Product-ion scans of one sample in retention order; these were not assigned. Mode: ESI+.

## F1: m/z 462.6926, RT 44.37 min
234.9824, 8
236.0052, 1
248.9892, 41
250.2532, 13
250.8924, 100
426.9186, 2
442.9926, 2
444.1139, 2
444.9537, 3
460.9953, 3

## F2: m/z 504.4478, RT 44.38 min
248.9809, 30
249.9198, 5
250.9870, 11
264.9844, 3
277.0470, 66
278.0120, 13
279.0323, 7
291.0402, 11
291.9275, 2
293.0339, 100
383.9803, 14
385.0669, 3
424.1808, 2
427.1417, 2
450.9082, 2
457.6827, 2
458.7671, 3
459.9881, 1
466.9428, 4
468.8870, 3
484.9975, 19
485.9688, 11
486.8149, 20
488.0124, 4
489.1382, 2
497.0603, 2
498.8022, 1
502.0335, 7

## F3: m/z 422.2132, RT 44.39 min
86.0711, 8
99.0498, 3
208.8226, 8
222.9808, 3
225.9269, 3
239.1217, 18
240.1192, 5
274.1974, 3
275.1141, 5
287.0963, 5
293.8124, 4
314.1256, 3
335.7737, 4
349.0411, 4
360.9778, 22
362.2741, 14
363.2104, 7
369.2216, 5
374.7253, 12
376.2234, 9
377.2277, 5
385.0259, 6
386.0131, 5
386.9336, 9
403.0674, 36
404.3859, 38
405.1155, 24
420.0312, 100

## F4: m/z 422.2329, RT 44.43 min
86.1047, 6
133.1568, 4
145.0345, 2
208.8552, 3
235.2290, 4
239.0544, 9
240.1658, 2
291.0841, 2
328.1491, 3
328.9609, 2
348.9345, 2
353.1679, 2
360.8681, 35
361.9737, 6
363.0810, 6
367.9931, 3
374.6651, 9
375.7469, 9
377.2912, 3
386.3091, 4
391.8152, 3
402.0159, 4
403.2480, 17
404.1927, 2
404.8487, 36
405.7483, 4
413.2333, 2
420.0877, 100

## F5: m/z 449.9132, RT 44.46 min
229.9676, 2
235.0104, 100
235.9087, 54
237.0020, 42
238.0233, 3
238.9554, 2
252.9364, 2
283.0449, 2
360.1301, 2
361.0853, 3
377.7068, 5
378.8099, 15
390.9408, 1
395.7249, 31
396.8056, 85
402.8659, 2
403.9481, 1
404.9628, 3
411.6932, 2
412.8841, 8
414.0154, 15
415.0364, 31
428.7803, 2
430.0684, 6
430.7854, 24
431.7767, 17
432.8123, 31
447.9651, 5

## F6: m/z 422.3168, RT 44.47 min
107.0580, 4
171.1291, 3
208.8773, 9
239.0427, 29
240.1107, 6
270.9243, 4
273.0064, 3
275.2957, 3
303.0705, 4
306.8083, 3
307.8055, 3
335.0079, 3
336.8016, 7
359.2693, 4
361.9032, 8
363.1806, 14
365.0619, 3
377.0735, 7
378.1450, 4
384.7501, 3
387.0050, 6
402.0764, 3
403.0869, 18
403.9356, 11
404.9088, 40
412.4869, 7
414.7050, 3
420.0600, 100

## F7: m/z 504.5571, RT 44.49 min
249.0298, 26
250.1900, 6
251.0235, 9
265.0330, 2
276.9160, 60
278.0147, 12
279.0254, 6
290.9297, 8
293.0253, 100
384.0157, 13
385.1595, 3
427.0563, 1
451.1044, 2
456.7905, 6
457.7815, 4
458.8063, 4
466.6686, 2
468.0637, 2
469.0278, 4
484.8061, 11
485.8704, 10
486.9035, 17
487.8449, 3
488.9301, 3
492.8588, 2
496.9364, 2
498.5630, 1
502.3291, 5

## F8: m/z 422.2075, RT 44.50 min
86.1185, 6
127.0803, 3
150.0809, 4
166.9988, 6
196.0730, 3
208.9125, 12
234.8713, 4
239.1275, 24
275.9146, 4
317.0124, 4
319.0953, 3
324.9194, 4
336.7868, 7
355.1504, 5
360.9336, 19
362.0212, 4
363.0348, 18
374.6855, 11
376.2457, 8
376.9274, 8
385.4729, 10
387.1352, 7
391.8993, 3
402.0200, 8
403.0366, 43
404.0823, 18
405.0686, 48
420.0826, 100

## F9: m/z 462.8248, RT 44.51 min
234.9217, 6
248.9917, 27
250.1991, 11
250.9214, 100
427.0046, 2
442.8897, 2
444.0618, 1
444.9883, 2
460.8892, 2

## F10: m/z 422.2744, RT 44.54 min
86.0899, 9
148.9711, 3
208.8938, 7
211.0394, 3
239.0383, 19
261.1198, 4
320.9484, 4
338.9784, 3
341.2585, 4
342.8831, 3
350.0416, 4
360.0258, 3
360.9643, 19
362.0144, 5
363.0496, 6
368.7361, 3
375.9363, 5
376.9574, 7
384.9982, 15
387.2014, 4
392.0466, 6
393.9831, 4
402.9874, 25
403.7201, 13
405.3316, 12
415.0703, 4
415.8232, 4
420.0611, 100

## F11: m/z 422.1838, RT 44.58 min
166.9257, 4
207.2590, 4
208.8799, 21
210.9743, 4
239.0693, 24
240.1190, 4
248.0999, 4
255.3096, 4
283.9013, 5
337.0039, 4
338.8191, 4
354.7677, 8
357.0566, 5
360.1129, 9
361.0429, 27
362.0280, 8
362.8781, 8
375.1151, 12
376.1488, 11
377.0900, 4
378.1678, 4
385.0299, 10
387.1485, 7
387.9735, 6
403.2092, 50
404.2580, 35
404.9026, 35
420.1016, 100

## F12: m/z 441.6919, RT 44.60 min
177.2258, 7
228.7818, 8
229.9789, 58
291.0635, 21
335.0307, 20
350.2139, 15
352.7463, 42
357.0063, 9
366.7358, 9
368.9244, 8
370.3832, 26
371.0836, 10
379.9107, 8
380.8678, 14
383.2379, 10
384.0566, 7
387.0057, 6
393.9494, 28
394.8222, 23
395.9362, 24
397.1102, 8
406.2269, 6
406.8836, 46
422.3501, 65
423.0192, 89
423.9887, 89
425.0325, 100
440.0706, 31

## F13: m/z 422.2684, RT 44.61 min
171.1507, 7
208.9901, 15
239.0201, 17
255.2029, 4
284.7241, 4
302.9156, 4
319.0049, 3
333.0805, 4
336.7531, 5
341.3505, 3
345.2924, 6
361.0055, 28
361.9005, 7
363.0381, 10
363.9144, 3
374.7415, 13
375.9850, 9
377.0909, 4
379.4153, 7
384.8931, 6
385.9535, 3
387.1835, 7
394.0005, 4
398.2189, 3
402.9001, 35
405.3676, 25
414.3442, 3
420.0130, 100

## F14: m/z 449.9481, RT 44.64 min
229.8911, 3
234.9955, 100
235.9923, 49
236.9899, 46
237.9880, 4
252.9969, 2
255.1656, 2
283.1036, 3
360.8834, 4
377.2073, 1
377.9679, 8
378.7589, 16
389.0797, 2
391.0987, 4
395.2441, 7
396.0258, 31
396.7551, 71
403.8827, 2
404.8296, 1
411.7096, 2
413.1590, 9
414.7633, 44
429.9368, 7
430.9236, 26
431.8433, 15
432.8033, 25
434.0062, 2
448.0508, 6

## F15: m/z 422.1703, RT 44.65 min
167.0680, 4
234.9074, 3
239.0946, 25
253.0291, 3
255.1135, 4
283.2155, 3
285.0205, 5
303.0623, 5
355.1272, 3
358.3949, 8
360.0475, 6
361.1488, 8
361.9903, 15
362.9869, 5
363.9795, 3
374.8905, 13
376.3074, 14
376.9842, 5
378.7505, 3
380.2144, 3
384.9686, 7
386.0264, 4
387.1168, 7
402.8338, 40
404.0697, 18
404.9882, 30
414.3961, 3
420.0662, 100

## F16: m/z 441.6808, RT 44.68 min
230.0168, 42
251.0051, 7
290.9884, 37
335.0887, 24
350.2143, 7
352.3102, 21
352.9363, 26
356.1109, 15
356.8814, 9
370.1044, 14
370.7286, 14
379.9716, 13
380.9875, 7
381.9303, 7
384.1105, 24
388.4787, 19
394.1737, 36
395.1530, 10
396.0658, 21
396.9893, 19
404.7033, 91
405.6742, 26
421.9356, 27
422.9320, 100
423.9526, 70
424.8499, 82
426.0804, 9
440.0274, 27

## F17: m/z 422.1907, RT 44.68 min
183.0716, 4
208.9817, 14
210.0684, 3
238.8893, 23
240.1002, 5
259.2233, 5
275.8989, 6
285.0989, 5
323.1146, 3
337.8712, 4
343.4109, 3
344.0697, 3
349.0495, 3
355.0618, 8
358.6698, 4
361.0171, 28
362.8972, 9
364.1262, 5
376.3821, 10
377.0929, 24
378.0513, 4
388.9645, 5
402.1320, 5
402.9925, 26
404.1335, 17
404.9908, 19
420.0825, 98
422.1911, 100

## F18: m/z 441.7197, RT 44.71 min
229.9177, 47
291.1848, 23
334.9764, 23
341.1877, 6
349.9396, 8
356.0631, 8
356.8371, 12
369.1410, 11
370.1348, 16
370.8737, 18
380.2547, 9
381.0054, 13
387.2893, 8
388.3972, 30
389.0207, 8
394.0446, 21
394.8745, 12
395.9008, 31
396.9224, 13
404.7627, 77
405.8969, 34
406.7380, 40
422.2262, 42
422.9738, 80
423.9460, 69
424.8628, 100
425.8876, 11
440.0526, 30

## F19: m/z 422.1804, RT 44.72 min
127.0650, 6
151.0583, 3
209.0642, 8
226.1538, 4
234.8701, 4
238.9663, 7
239.9296, 3
268.0348, 5
274.7466, 5
293.1170, 4
293.7737, 3
335.0766, 4
336.3512, 9
347.3631, 3
361.0484, 19
362.0587, 9
363.0620, 6
374.7896, 10
376.0445, 12
376.9161, 7
377.8055, 6
378.6921, 5
385.1535, 3
386.2365, 4
403.1217, 26
404.6554, 36
405.8570, 4
419.9803, 100

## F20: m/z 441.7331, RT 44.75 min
230.0054, 43
291.0604, 23
335.0260, 20
351.2225, 5
352.6642, 52
356.0112, 6
357.0267, 7
366.7372, 6
379.8789, 9
380.9875, 9
382.0163, 8
384.0831, 17
387.1347, 6
388.3116, 19
388.9695, 10
394.0487, 21
395.0138, 15
396.1521, 16
397.0676, 6
404.7274, 57
405.9670, 18
406.9315, 34
421.9422, 17
422.9336, 100
424.0552, 66
424.9673, 73
425.9027, 6
440.0373, 27

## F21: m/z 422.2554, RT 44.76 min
128.0690, 3
149.0578, 8
170.9028, 8
195.1850, 4
208.9160, 14
239.0626, 22
240.1537, 7
274.7298, 5
343.1319, 4
349.1202, 6
357.1844, 5
360.9770, 17
362.0674, 5
362.9178, 15
374.1229, 4
375.0838, 4
376.0852, 15
376.9339, 11
378.0297, 4
385.0418, 7
387.1093, 9
388.8877, 4
403.0568, 22
403.9931, 14
404.9766, 36
406.1193, 4
411.8979, 5
419.9942, 100

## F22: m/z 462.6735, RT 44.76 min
234.9897, 8
236.0280, 1
249.0341, 38
250.2190, 10
250.9056, 100
443.0191, 1
444.8845, 2
461.0616, 1

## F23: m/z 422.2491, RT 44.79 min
107.1048, 3
137.1097, 4
208.0592, 3
209.0233, 5
210.8611, 4
239.0367, 14
276.1478, 5
297.2149, 5
303.1068, 6
309.1773, 4
311.2234, 6
353.2791, 4
359.2242, 5
360.9966, 17
362.0584, 10
362.9936, 14
367.7851, 5
374.8743, 9
376.0957, 18
379.0291, 3
385.0287, 13
386.8413, 7
392.1678, 4
402.2267, 4
403.0733, 23
404.4967, 29
405.2294, 17
420.1590, 100

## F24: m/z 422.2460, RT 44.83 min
191.2010, 3
209.2303, 3
239.1106, 14
253.1681, 3
273.0544, 3
279.0834, 4
292.8377, 4
294.0767, 3
302.8493, 4
307.1344, 4
336.8743, 5
344.9727, 5
346.9926, 3
349.2633, 3
359.2330, 4
360.9366, 25
362.0374, 4
362.9729, 8
364.9972, 5
374.6533, 17
377.4008, 12
385.1722, 13
387.2812, 7
402.4106, 16
403.1768, 23
404.1551, 21
405.0003, 36
420.0487, 100

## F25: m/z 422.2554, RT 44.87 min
123.1132, 2
148.9312, 4
208.8307, 14
229.1819, 4
239.0627, 16
251.0141, 3
274.8508, 2
275.8452, 2
286.9434, 2
292.9758, 4
336.2271, 5
336.9392, 3
341.1326, 3
344.9727, 5
361.0670, 16
361.9694, 7
362.9821, 15
374.9188, 6
376.0184, 5
376.9796, 10
384.9507, 5
385.8840, 3
393.8231, 2
403.0922, 20
404.1316, 17
405.0531, 33
411.8220, 5
420.0424, 100

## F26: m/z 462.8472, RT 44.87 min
235.0014, 7
236.0235, 1
249.0191, 31
250.1875, 10
250.9950, 100
426.9384, 1
443.0003, 2
444.1142, 1
444.9383, 2
460.9505, 2

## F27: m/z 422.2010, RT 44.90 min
132.9812, 4
166.9898, 5
208.9547, 12
210.0991, 4
210.8793, 4
239.1127, 23
285.1631, 5
297.1107, 4
307.0636, 9
318.8157, 4
320.7899, 6
336.1703, 8
336.7990, 9
353.1644, 4
361.0490, 36
362.9757, 10
374.8563, 13
376.0786, 21
378.2037, 5
378.8683, 4
385.0908, 7
387.0310, 13
402.1308, 8
403.0570, 49
404.0338, 23
404.9920, 45
405.8044, 5
420.0007, 100

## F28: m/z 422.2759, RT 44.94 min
128.0823, 4
174.9479, 3
194.9349, 10
209.0527, 10
210.8443, 3
227.1549, 11
234.9050, 4
239.1280, 9
251.0734, 3
281.1866, 4
290.9465, 3
296.0248, 4
341.3347, 4
361.0326, 29
361.8622, 11
362.9777, 16
365.2256, 3
367.1558, 6
375.0279, 18
376.2328, 9
377.9950, 8
385.0203, 7
387.1552, 5
402.9082, 31
404.4170, 40
405.1991, 24
406.2763, 5
420.0763, 100

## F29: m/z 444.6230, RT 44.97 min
229.9459, 2
231.0246, 5
232.0743, 3
232.9544, 7
235.0651, 2
248.9913, 10
250.2087, 7
250.8938, 100
354.9246, 2
355.9036, 2
369.0547, 2
371.0929, 4
383.9712, 16
384.9753, 4
385.9291, 2
396.9508, 3
398.0002, 6
398.9857, 6
406.6735, 6
407.8264, 3
409.0041, 7
410.0636, 2
424.8488, 15
425.9942, 14
427.0149, 59
428.0004, 7
429.0009, 3
442.9655, 59

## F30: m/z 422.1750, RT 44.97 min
107.1291, 4
127.1226, 4
150.0537, 3
194.9257, 5
208.8637, 8
238.9554, 19
276.9876, 5
293.0461, 4
302.9061, 6
313.0057, 5
360.0909, 4
360.9347, 25
361.9729, 4
362.9818, 13
373.6845, 5
374.8264, 23
375.9922, 13
376.7558, 8
379.8388, 3
385.3051, 12
386.9105, 11
392.1614, 7
402.4572, 15
403.3150, 24
404.3350, 9
404.9838, 28
405.9624, 7
419.9948, 100

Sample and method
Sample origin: Natronocalculus amylovorans
Mass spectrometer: LTQ XL
Study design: Intact polar lipids of halo(alkali)philic archaea from hypersaline lakes were profiled, one run per strain. The design is a survey of lipid composition across species, with no experimental treatment.
Setting: hypersaline lake isolate
Material: archaeal biomass lipid extract
Dataset: Lipidome of archaea From Hypersaline Lakes2
Accession: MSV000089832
